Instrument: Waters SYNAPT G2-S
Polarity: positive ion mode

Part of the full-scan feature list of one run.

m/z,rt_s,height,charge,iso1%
441.331,755,8.9e2,-,-
458.359,755,8.2e2,-,-
479.288,755,7.4e2,-,-
369.357,755,6.6e2,-,-
331.227,759,1.7e3,1,35
419.284,759,8.1e2,-,-
293.212,759,6.0e2,-,-
329.191,759,5.5e2,-,-
283.079,759,5.2e2,-,-
391.230,759,4.9e2,-,-
291.230,759,4.9e2,-,-
284.238,759,4.8e2,-,-
441.198,760,1.3e3,-,-
375.257,760,1.0e3,-,-
708.595,760,1.0e3,1,46
550.449,760,6.8e2,-,-
638.631,761,1.3e3,1,44
526.412,761,8.9e2,-,-
140.112,761,5.8e2,-,-
273.221,761,5.2e2,-,-
823.344,762,6.5e2,-,-
614.503,762,6.3e2,-,-
820.534,764,5.8e2,-,-
236.166,766,7.1e2,-,-
457.306,766,5.3e2,-,-
399.333,766,4.9e2,-,-
309.206,767,7.7e3,1,15
155.124,771,2.3e3,-,-
847.447,771,1.1e3,-,-
115.958,771,8.9e2,-,-
72.931,771,6.8e2,-,-
171.145,771,5.3e2,-,-
69.987,771,4.8e2,-,-
99.505,773,7.6e2,-,-
181.104,773,7.6e2,-,-
126.954,773,7.0e2,-,-
182.959,773,5.9e2,-,-
297.241,775,5.0e3,1,13
100.950,775,2.9e3,-,-
122.958,775,1.2e3,-,-
99.962,775,8.8e2,-,-
823.352,775,7.6e2,-,-
283.263,775,5.4e2,-,-
78.992,775,5.4e2,-,-
146.975,775,4.9e2,-,-
139.982,777,5.2e3,1,9
124.958,777,1.6e3,-,-
413.273,777,5.8e2,-,-
644.518,777,5.7e2,-,-
689.554,777,5.4e2,-,-
98.955,779,6.7e3,-,-
606.488,779,8.1e2,-,-
90.500,779,8.1e2,-,-
298.244,779,8.0e2,-,-
100.503,779,5.1e2,-,-
165.986,781,9.3e2,-,-
327.083,781,4.9e2,-,-
113.957,784,2.3e3,-,-
468.400,784,2.1e3,-,-
512.431,784,2.0e3,-,-
672.549,784,8.2e2,-,-
181.140,784,6.3e2,-,-
363.315,786,5.4e3,-,-
407.345,786,3.6e3,-,-
385.298,786,2.3e3,-,-
357.245,786,1.9e3,-,-
429.328,786,1.2e3,-,-
401.274,786,1.1e3,-,-
195.119,786,8.5e2,-,-
285.095,786,8.3e2,-,-
613.074,786,5.5e2,-,-
341.270,788,3.7e3,1,24
141.978,788,2.2e3,-,-
705.530,788,8.3e2,-,-
236.164,788,6.8e2,-,-
338.345,788,5.4e2,-,-
133.080,788,4.8e2,-,-
194.136,790,1.3e3,-,-
188.089,790,9.2e2,-,-
663.472,790,7.7e2,-,-
664.532,790,6.1e2,-,-
571.440,790,5.9e2,-,-
575.124,790,5.5e2,-,-
884.707,792,1.5e3,1,42
176.090,792,9.8e2,-,-
125.100,792,9.8e2,-,-
105.947,792,7.3e2,-,-
606.989,792,6.9e2,-,-
297.218,792,6.3e2,-,-
218.137,792,6.0e2,-,-
885.705,792,5.5e2,-,-
305.248,792,5.4e2,-,-
823.357,792,5.3e2,-,-
284.238,792,4.9e2,-,-
269.099,794,1.2e5,1,16
241.066,794,3.5e3,-,-
97.069,794,9.9e2,-,-
152.077,794,5.5e2,-,-
167.982,794,5.2e2,-,-
180.119,797,9.9e2,-,-
